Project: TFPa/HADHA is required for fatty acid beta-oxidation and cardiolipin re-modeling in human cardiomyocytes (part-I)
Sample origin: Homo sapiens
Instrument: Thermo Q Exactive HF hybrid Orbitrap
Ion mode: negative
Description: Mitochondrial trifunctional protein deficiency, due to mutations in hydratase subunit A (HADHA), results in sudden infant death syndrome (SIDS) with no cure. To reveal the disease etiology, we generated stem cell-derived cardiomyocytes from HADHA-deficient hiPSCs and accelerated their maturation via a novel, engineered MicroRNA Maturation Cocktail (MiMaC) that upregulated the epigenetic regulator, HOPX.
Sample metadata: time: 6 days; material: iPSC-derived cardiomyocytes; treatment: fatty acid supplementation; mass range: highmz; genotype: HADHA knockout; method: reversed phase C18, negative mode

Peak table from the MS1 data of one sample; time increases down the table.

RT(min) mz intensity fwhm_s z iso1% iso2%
6.15 1528.1106 3.2e5 6 1 97 60
6.15 1509.1353 2.4e5 4 1 23 -
6.17 1318.1029 2.2e6 3 1 92 41
6.17 1506.1260 1.7e6 4 1 97 46
6.17 1520.1019 7.6e5 5 1 96 -
6.17 1514.1056 3.3e5 5 - - -
6.17 1498.1223 5.0e6 4 1 92 43
6.17 1490.1173 3.8e6 4 1 93 47
6.17 1310.0982 2.6e6 3 1 86 40
6.18 1335.8516 2.9e6 5 1 79 34
6.18 1395.8727 1.5e6 4 1 81 38
6.18 1493.1265 6.3e5 4 1 29 8
6.18 1512.0978 6.2e5 5 1 92 -
6.18 1516.1302 6.1e5 4 1 86 45
6.18 1509.1879 2.2e5 3 1 64 17
6.18 1344.1183 2.1e5 3 1 96 40
6.18 1336.1064 1.7e5 2 1 95 -
6.21 1524.1360 1.0e6 4 1 96 48
6.21 1381.8568 5.2e5 4 1 77 34
6.21 1532.1433 4.3e5 4 1 103 -
6.21 1338.8604 3.2e5 5 - - -
6.21 1538.1139 1.6e5 4 1 80 94
6.22 1398.8533 3.2e5 4 1 74 36
6.22 1309.8365 1.6e6 4 1 78 31
6.22 1371.8263 9.1e5 4 1 99 78
6.22 1369.8575 7.7e5 4 1 81 -
6.22 1546.1188 3.0e5 3 1 100 60
6.22 1355.8414 2.8e5 3 1 76 42
6.22 1559.1744 1.6e5 8 1 44 -
6.23 1345.8129 5.8e5 3 1 75 65
6.25 1211.7499 2.0e5 5 - - -
6.26 1212.7531 1.4e5 5 - - -
6.31 1580.1393 4.5e5 3 1 100 -
6.31 1216.7864 2.0e5 12 - - -
6.32 1532.1437 1.4e6 3 1 98 59
6.32 1558.1576 1.1e6 3 1 98 54
6.32 1554.1235 6.1e5 4 1 99 58
6.32 1506.1282 5.2e5 4 - - -
6.32 1508.1357 3.0e5 4 1 45 18
6.32 1215.7830 2.9e5 13 - - -
6.32 1550.1561 2.8e5 4 1 92 51
6.32 1582.1464 2.7e5 4 1 41 -
6.32 1524.1406 2.4e5 4 1 94 -
6.32 1530.1162 1.4e5 4 1 51 -
6.34 1507.1316 5.1e5 3 - - -
6.34 1528.1078 2.1e5 4 1 105 -
6.34 1526.1925 2.1e5 3 1 93 38
6.36 1500.1766 2.2e5 3 1 99 49
6.43 1406.0975 1.8e5 3 1 89 42
6.43 1456.1031 1.5e5 4 1 49 -
6.45 1432.1129 4.8e5 4 1 90 44
6.45 1454.0945 3.2e5 3 1 88 -
6.45 1510.1581 1.6e5 4 1 90 44
6.47 1458.1284 1.4e6 3 1 93 45
6.47 1480.1096 7.3e5 3 1 93 49
6.48 1484.1414 2.8e5 4 1 88 42
6.49 1526.1539 1.2e6 3 1 96 49
6.49 1548.1353 5.8e5 3 1 96 53
6.50 1594.1783 4.0e5 3 1 98 53
6.50 1557.2485 1.9e5 4 - - -
6.50 1616.1615 1.8e5 2 1 100 55
6.50 1552.1659 1.7e5 3 1 91 45
6.52 1624.2569 2.1e5 3 1 86 -
6.52 1541.2375 1.0e6 2 1 100 54
6.52 1556.2462 1.9e5 4 - - -
6.52 1691.2652 1.6e5 2 1 103 61
6.53 1609.2635 1.2e6 2 1 105 56
6.53 1517.2372 2.1e5 4 1 85 41
6.54 1752.3556 2.5e5 5 - - -
6.54 1688.3573 2.0e5 5 - - -
6.54 1766.3715 1.9e5 5 - - -
6.54 1583.2512 1.7e5 3 1 89 52
6.54 1754.3612 1.6e5 5 1 50 -
6.55 1670.3526 8.5e5 4 1 113 66
6.55 1753.3586 2.6e5 5 - - -
6.55 1767.3742 2.0e5 5 - - -
6.55 1684.3684 1.6e6 4 1 108 64
6.57 1658.3536 1.0e6 4 1 105 66
6.57 1644.3384 5.5e5 4 1 105 60
6.57 1567.2525 3.5e5 6 1 107 54
6.57 1740.3543 1.5e5 4 1 92 -
6.58 1662.3306 2.4e5 5 - - -
6.58 1726.3409 1.8e5 4 1 106 -
6.59 1632.3382 2.6e5 3 1 108 80
6.59 1618.3235 1.4e5 3 1 105 62
6.80 1564.1959 2.4e5 3 - - -
6.81 1562.1906 6.4e5 3 1 98 -
6.81 1590.2671 4.8e5 3 1 104 56
6.82 1584.1714 4.2e5 4 1 104 55
6.82 1374.1658 1.6e5 3 1 85 41
6.83 1564.2474 2.2e5 2 1 135 76
6.84 1337.8690 1.6e6 4 1 75 34
6.84 1397.8911 7.7e5 4 1 80 36
6.84 1373.8455 5.1e5 4 1 77 62
6.84 1383.8743 3.4e5 4 1 74 36
6.84 1400.8663 1.7e5 4 1 75 -
6.84 1465.8790 1.6e5 4 1 83 -
6.84 1420.8766 1.4e5 4 - - -
6.85 1419.8732 1.8e5 4 - - -
7.23 1688.4027 3.1e5 3 1 107 69
